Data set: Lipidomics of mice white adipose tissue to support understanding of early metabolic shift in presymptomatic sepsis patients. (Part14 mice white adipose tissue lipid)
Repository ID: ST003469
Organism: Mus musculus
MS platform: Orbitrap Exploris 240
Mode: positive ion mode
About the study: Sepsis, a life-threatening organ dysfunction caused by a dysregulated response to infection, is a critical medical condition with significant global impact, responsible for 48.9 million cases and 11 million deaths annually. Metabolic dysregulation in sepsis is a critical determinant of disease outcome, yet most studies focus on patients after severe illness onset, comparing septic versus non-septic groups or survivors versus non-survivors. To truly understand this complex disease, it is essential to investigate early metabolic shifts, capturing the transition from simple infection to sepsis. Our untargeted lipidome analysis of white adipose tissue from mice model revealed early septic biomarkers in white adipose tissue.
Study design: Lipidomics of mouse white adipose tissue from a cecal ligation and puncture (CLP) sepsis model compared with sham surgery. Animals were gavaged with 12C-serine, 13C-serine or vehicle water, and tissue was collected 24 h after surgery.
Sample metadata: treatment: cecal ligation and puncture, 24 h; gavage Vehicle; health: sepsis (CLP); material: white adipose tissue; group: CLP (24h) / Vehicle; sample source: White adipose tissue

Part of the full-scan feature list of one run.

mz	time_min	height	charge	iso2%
243.183	0.56	2.8e7	2	-
384.772	0.56	1.8e7	2	-
485.358	0.56	1.5e7	1	5
202.180	0.57	4.2e7	-	-
316.212	0.58	5.3e7	-	-
221.111	0.60	1.4e9	1	5
238.099	0.62	4.5e9	1	33
207.057	0.62	2.3e8	1	34
220.089	0.62	1.7e8	1	32
240.080	0.62	1.1e7	-	-
239.097	0.63	2.0e7	-	-
238.112	0.65	3.4e7	-	-
210.058	0.65	1.1e7	-	-
202.078	0.69	6.5e7	1	-
203.086	0.69	1.5e7	-	-
613.352	0.71	1.8e7	1	31
652.304	0.75	1.2e8	1	36
415.211	0.76	1.5e8	1	4
488.300	0.76	5.8e7	1	6
432.238	0.76	4.0e7	1	7
460.269	0.76	2.9e7	1	-
474.285	0.77	9.5e6	1	-
297.082	1.08	3.8e7	-	-
223.064	1.08	2.7e7	-	-
389.112	1.08	1.9e7	1	18
299.062	1.08	1.6e7	1	13
371.101	1.08	1.2e7	1	19
496.340	1.36	1.5e7	1	5
529.399	1.42	2.0e7	1	6
463.130	1.43	1.5e8	1	26
371.101	1.43	8.2e7	1	17
297.082	1.43	6.7e7	-	-
223.064	1.43	5.8e7	-	-
445.120	1.43	5.8e7	1	24
480.157	1.43	3.1e7	1	23
299.062	1.43	2.9e7	-	-
508.188	1.43	2.8e7	1	28
298.082	1.43	1.4e7	-	-
485.112	1.43	1.4e7	1	27
355.070	1.43	1.1e7	1	15
501.086	1.43	1.1e7	1	36
524.371	1.93	5.3e7	1	5
554.176	2.03	4.1e8	1	35
371.101	2.03	3.9e8	1	19
537.149	2.03	9.9e7	1	34
519.139	2.03	3.6e7	1	34
355.070	2.03	2.9e7	1	17
223.064	2.03	1.8e7	-	-
575.105	2.03	1.2e7	1	39
596.223	2.03	1.2e7	1	38
582.207	2.04	5.1e7	1	36
202.078	2.04	1.2e7	1	-
284.331	2.08	1.3e7	1	2
686.574	2.19	1.3e7	1	10
353.266	2.19	1.2e7	1	2
745.514	2.19	9.4e6	1	13
691.530	2.20	1.4e7	1	9
440.410	2.25	1.3e8	1	5
371.101	2.25	2.3e7	1	19
656.226	2.94	4.3e7	1	45
202.078	2.94	2.7e7	1	-
649.124	2.94	1.2e7	1	42
628.195	2.95	9.0e8	1	43
371.101	2.95	9.0e7	1	17
223.064	2.95	6.4e7	-	-
611.168	2.95	4.5e7	1	39
445.120	2.95	2.8e7	1	22
593.158	2.95	2.7e7	1	40
355.070	2.95	1.3e7	1	18
670.242	2.95	1.1e7	1	43
224.062	2.95	9.7e6	-	-
747.592	3.04	1.1e7	1	11
381.298	3.17	4.7e7	1	3
557.443	3.17	2.0e7	2	-
742.637	3.17	1.4e7	1	12
736.598	3.17	9.5e6	2	-
801.576	3.18	2.0e7	1	13
747.592	3.19	2.5e7	1	12
445.120	3.25	4.2e7	1	25
522.204	3.25	3.5e7	1	28
468.441	3.29	7.5e7	1	6
371.316	3.36	2.8e7	1	3
538.145	3.60	4.4e7	1	33
521.118	3.60	3.6e7	1	33
532.391	3.72	1.5e7	1	7
540.426	3.73	1.1e7	1	-
758.276	3.75	1.9e7	-	-
202.078	3.76	2.6e7	1	-
667.177	3.76	2.3e7	1	45
223.064	3.76	1.0e7	-	-
702.214	3.77	1.3e9	1	51
730.245	3.77	5.3e7	1	50
445.120	3.77	1.8e7	1	28
371.101	3.77	1.7e7	1	20
744.262	3.77	1.6e7	1	41
685.187	3.77	1.4e7	1	48
759.277	3.78	1.3e7	1	41
723.142	3.78	1.2e7	1	51
410.318	4.00	1.3e7	1	5
596.223	4.18	9.2e7	1	37
519.139	4.18	1.3e7	1	31
762.180	4.38	1.4e7	1	57
552.197	4.49	1.7e7	1	33
424.333	4.52	1.1e7	1	6
612.163	4.59	7.1e7	1	42
552.197	4.75	9.6e6	1	33
818.281	4.78	1.1e7	1	58
776.232	4.79	1.1e9	1	60
202.078	4.79	2.7e7	1	-
832.295	4.79	2.4e7	1	66
804.264	4.81	5.3e7	1	56
741.195	4.81	1.3e7	1	64
762.180	4.96	2.5e7	1	56
900.560	5.23	1.1e7	1	17
762.180	5.33	2.0e7	1	58
670.242	5.45	1.1e8	1	46
686.182	5.78	3.8e7	1	50
626.216	5.91	2.2e7	1	43
806.569	6.14	2.1e7	1	14
850.251	6.20	7.3e8	1	69
878.282	6.20	3.3e7	1	63
906.314	6.21	2.1e7	-	-
907.314	6.21	2.0e7	1	48
202.078	6.21	1.4e7	1	-
702.214	6.35	1.6e7	1	50
782.569	6.39	3.6e7	1	14
730.245	6.58	2.1e7	1	52
702.214	6.60	5.7e7	1	51
595.137	6.60	1.1e7	1	39
756.554	6.69	3.2e7	1	12
744.554	6.70	9.5e6	1	12
703.575	6.78	3.3e8	1	11
928.591	6.81	1.5e7	1	19
725.557	6.82	1.0e7	1	12
806.569	6.86	1.1e8	1	18
832.585	7.11	2.2e7	1	16
836.544	7.14	1.4e7	1	16
744.260	7.23	9.1e7	1	53
904.591	7.36	2.8e7	1	16
732.554	7.37	3.5e7	1	-
782.569	7.39	7.0e8	1	13
804.551	7.40	2.6e7	1	14
764.522	7.40	1.7e7	1	16
760.201	7.56	1.8e7	1	57
852.230	7.59	1.4e7	1	68
536.504	7.61	1.6e7	1	8
790.537	7.62	1.4e7	1	13
518.493	7.62	9.7e6	1	7
808.585	7.64	1.6e8	1	15
812.544	7.66	1.8e7	1	14
790.575	7.69	2.6e7	1	15
758.569	7.70	5.2e8	1	12
780.551	7.70	1.8e7	1	-
776.232	7.72	1.4e7	1	55
700.234	7.89	1.9e7	1	49
784.585	7.94	1.9e8	1	13
430.380	7.94	3.0e7	1	5
788.544	7.94	9.7e6	1	14
740.522	7.96	2.0e7	1	12
429.373	7.96	1.9e7	-	-
952.301	8.10	2.5e7	1	78
924.270	8.12	4.7e8	1	78
980.333	8.12	1.8e7	1	82
766.538	8.22	2.1e7	1	13
852.230	8.23	1.5e7	1	65
753.613	8.24	8.0e7	1	12
808.585	8.29	4.3e7	1	24
716.523	8.30	1.2e7	1	13
766.575	8.33	6.5e7	1	13
748.528	8.37	3.4e7	1	12
606.509	8.53	1.7e7	1	9
611.465	8.55	1.1e7	1	10
742.538	8.57	1.1e7	1	12
792.590	8.58	1.8e7	1	14
784.585	8.88	1.3e7	1	13
794.606	8.98	1.5e7	1	14
660.556	9.02	2.7e7	1	11
632.525	9.04	8.2e7	1	11
637.480	9.04	3.9e7	1	11
653.454	9.06	2.6e7	1	15
724.527	9.07	7.2e7	1	12
810.601	9.08	1.2e7	1	15
731.606	9.12	2.8e7	1	12
834.600	9.14	2.2e8	1	16
856.583	9.14	1.1e7	1	17
734.569	9.25	8.7e7	1	11
750.543	9.33	2.8e7	1	13
760.585	9.57	3.0e8	1	12
782.567	9.57	1.3e7	1	14
818.279	9.58	6.7e7	1	62
610.184	9.63	9.9e6	1	40
560.501	9.75	1.1e7	1	7
538.519	9.76	3.3e7	1	7
520.509	9.76	2.3e7	1	8
833.586	9.82	1.4e7	1	-
810.600	9.84	1.3e9	1	15
790.559	9.84	1.7e7	1	-
792.554	9.85	5.3e7	1	14
202.078	9.85	9.4e6	-	-
786.601	9.86	1.7e8	1	13
832.582	9.89	2.9e7	-	-
894.186	9.90	1.5e7	1	69
836.616	9.95	1.7e7	1	15
582.509	10.02	3.1e7	1	8
587.465	10.02	2.3e7	1	8
603.439	10.02	1.3e7	1	12
786.600	10.25	9.7e8	1	13
808.583	10.25	3.2e7	1	-
812.615	10.37	1.7e7	1	13
658.541	10.37	1.6e7	1	12
608.525	10.38	2.4e8	1	9
613.480	10.38	6.1e7	1	9
629.454	10.38	3.2e7	1	13
636.556	10.38	1.7e7	1	12
1203.971	10.38	1.3e7	1	40
573.488	10.38	1.1e7	1	8
774.253	10.49	1.1e7	1	60
834.220	10.54	3.0e7	1	64
1026.320	10.57	1.6e7	1	95
1056.351	10.57	1.1e7	1	37
998.289	10.58	2.7e8	1	90
1054.352	10.61	1.3e7	1	-
768.554	10.63	1.2e8	1	14
736.543	10.64	7.7e7	1	14
663.454	10.66	3.6e7	1	12
680.480	10.66	2.6e7	1	12
722.528	10.66	1.1e7	1	14
744.554	10.66	9.4e6	1	15
708.512	10.68	1.8e7	1	13
608.525	10.98	2.6e7	1	8
676.588	10.98	1.7e7	-	-
1256.002	11.01	1.9e7	1	-
337.274	11.01	1.7e7	1	-
634.540	11.02	1.2e9	1	10
617.514	11.02	4.6e7	1	10
639.496	11.04	1.1e8	1	11
655.470	11.04	5.0e7	1	14
744.554	11.05	7.0e7	1	12
599.503	11.05	1.6e7	1	9
662.572	11.06	4.7e7	1	10
836.616	11.06	4.3e7	1	17
202.078	11.06	1.1e7	1	-
812.616	11.08	3.6e7	1	16
794.606	11.08	3.2e7	1	15
777.562	11.12	1.5e7	1	5
776.559	11.15	2.8e7	-	-
752.559	12.07	7.1e7	1	13
762.601	12.32	1.7e7	1	-
584.525	12.62	1.4e7	1	8
589.480	12.63	1.5e7	1	9
892.298	12.64	4.1e7	1	71
811.669	12.67	1.2e7	1	14
788.616	12.69	3.0e8	1	14
810.598	12.72	1.2e7	1	13
984.237	13.12	1.0e7	1	81
676.551	13.13	3.6e7	1	11
686.572	13.13	1.1e7	1	-
652.588	13.14	1.1e7	1	12
631.470	13.15	3.6e7	1	15
610.540	13.16	1.2e9	1	10
313.274	13.16	4.3e7	1	3
1208.002	13.16	3.9e7	1	34
615.496	13.17	1.7e8	1	9
575.503	13.17	6.8e7	1	8
593.514	13.17	2.7e7	1	8
1072.308	13.22	6.4e8	1	99
1128.370	13.22	4.2e7	1	-
1234.019	13.22	1.7e7	1	28
1100.337	13.22	1.5e7	1	87
1114.347	13.22	1.0e7	1	85
746.569	13.25	7.1e7	1	11
657.485	13.25	4.3e7	-	-
662.572	13.25	2.8e7	1	-
848.272	13.25	2.6e7	-	-
849.272	13.25	2.3e7	1	40
202.078	13.25	1.8e7	1	-
984.236	13.25	1.6e7	1	94
636.556	13.26	2.6e9	1	10
641.511	13.26	1.8e8	1	11
619.530	13.26	7.7e7	1	9
339.289	13.26	4.2e7	1	-
337.274	13.26	3.7e7	1	-
601.519	13.27	9.7e7	1	10
1260.034	13.28	4.9e7	1	36
664.587	13.28	3.5e7	1	14
658.489	13.28	1.9e7	1	-
702.567	13.29	2.0e7	1	12
678.604	13.29	1.7e7	1	15
662.572	13.45	2.3e7	1	-
667.528	13.45	1.3e7	1	11
984.237	13.52	1.8e7	1	88
624.556	13.56	1.6e7	1	9
924.270	13.56	1.4e7	1	78
629.512	13.56	1.0e7	1	8
686.572	13.58	1.5e7	1	-
966.317	13.60	1.3e8	1	81
730.575	13.60	1.5e7	1	12
655.527	13.61	1.1e7	1	7
650.572	13.62	1.7e7	1	-
1146.327	13.63	4.8e8	1	-
1203.390	13.63	4.3e7	1	68
1202.389	13.63	3.5e7	-	-
1174.356	13.63	2.1e7	1	-
202.078	13.63	1.1e7	1	-
813.684	13.64	1.5e8	1	14
835.666	13.64	1.8e7	1	15
790.632	13.66	2.0e8	1	14
652.551	13.66	4.6e7	1	10
809.651	13.66	1.6e7	1	14
812.614	13.66	1.4e7	1	9
657.507	13.66	9.6e6	1	11
787.669	13.67	1.5e8	1	13
758.222	13.67	1.3e7	1	56
586.541	13.69	3.6e7	1	8
591.496	13.69	3.4e7	1	9
1160.002	13.69	2.1e7	1	29
551.503	13.69	1.8e7	1	7
607.470	13.69	1.0e7	1	13
678.567	13.71	1.2e8	1	12
734.629	13.71	2.0e7	1	14
683.522	13.71	1.7e7	1	10
720.614	13.71	1.1e7	1	13
1186.018	13.72	1.5e7	1	35
612.556	13.75	6.0e8	1	9
617.512	13.75	1.1e8	1	8
577.519	13.75	8.2e7	1	8
1212.034	13.75	6.3e7	1	33
595.530	13.75	3.4e7	1	8
633.486	13.75	3.1e7	1	11
313.274	13.75	2.7e7	1	3
1207.078	13.75	1.0e7	1	32
922.290	13.76	2.1e7	1	-
704.582	13.77	3.6e8	1	13
662.572	13.77	1.0e8	1	-
760.645	13.77	4.4e7	1	16
709.538	13.77	1.8e7	1	11
667.527	13.77	1.7e7	1	9
732.614	13.77	1.6e7	1	-
746.630	13.77	1.2e7	1	15
1238.050	13.78	2.2e7	1	39
924.270	13.79	2.1e7	1	65
638.572	13.80	9.1e8	1	10
339.289	13.80	4.6e7	1	2
621.545	13.80	2.7e7	1	11
643.527	13.81	1.0e8	1	11
603.534	13.81	5.9e7	1	10
1264.065	13.81	5.1e7	1	34
659.501	13.81	3.3e7	1	14
667.606	13.81	1.1e7	-	-
680.619	13.83	1.4e7	1	11
664.587	13.90	2.2e8	1	13
685.517	13.90	1.5e7	1	16
1290.079	13.90	1.1e7	1	40
669.543	13.91	4.1e7	1	11
692.619	13.91	9.7e6	1	-
646.613	13.92	2.0e7	1	12
620.598	13.95	1.1e7	1	10
1220.346	13.96	3.1e8	1	-
1276.408	13.96	3.4e7	1	-
736.543	13.96	1.9e7	1	14
1248.375	13.96	1.0e7	1	-
801.684	13.98	3.5e7	1	12
1040.336	14.00	9.6e7	1	94
718.598	14.01	1.4e7	1	21
1177.210	14.05	1.7e7	1	68
1176.210	14.05	1.4e7	-	-
654.567	14.13	2.2e7	1	10
1116.243	14.13	1.0e7	1	108
680.582	14.19	2.3e8	1	11
736.645	14.19	6.1e7	1	12
685.538	14.19	3.8e7	1	11
722.629	14.19	3.1e7	1	13
701.512	14.19	2.0e7	1	17
706.598	14.23	2.3e8	1	15
1294.364	14.23	1.9e8	1	-
711.553	14.23	4.1e7	1	12
1350.427	14.23	2.6e7	1	-
762.660	14.24	5.0e7	1	17
734.629	14.24	2.8e7	1	-
748.645	14.24	2.8e7	1	12
727.527	14.24	2.4e7	1	16
815.700	14.25	6.9e7	1	16
732.614	14.25	2.8e7	1	-
619.527	14.30	2.1e7	1	10
614.572	14.30	2.0e7	1	10
579.535	14.30	1.3e7	1	8
1216.065	14.30	1.1e7	1	33
1114.355	14.33	6.9e7	1	104
1170.417	14.33	9.7e6	1	107
640.588	14.34	6.4e7	1	10
645.543	14.34	2.6e7	1	9
666.603	14.35	6.1e7	1	12
671.559	14.35	1.8e7	1	11
694.598	14.39	2.0e7	1	12
648.629	14.40	3.1e7	1	12
670.611	14.40	1.2e7	1	11
721.718	14.40	1.0e7	1	14
720.614	14.44	2.4e7	1	22
622.614	14.44	1.6e7	1	11
692.619	14.44	1.3e7	1	-
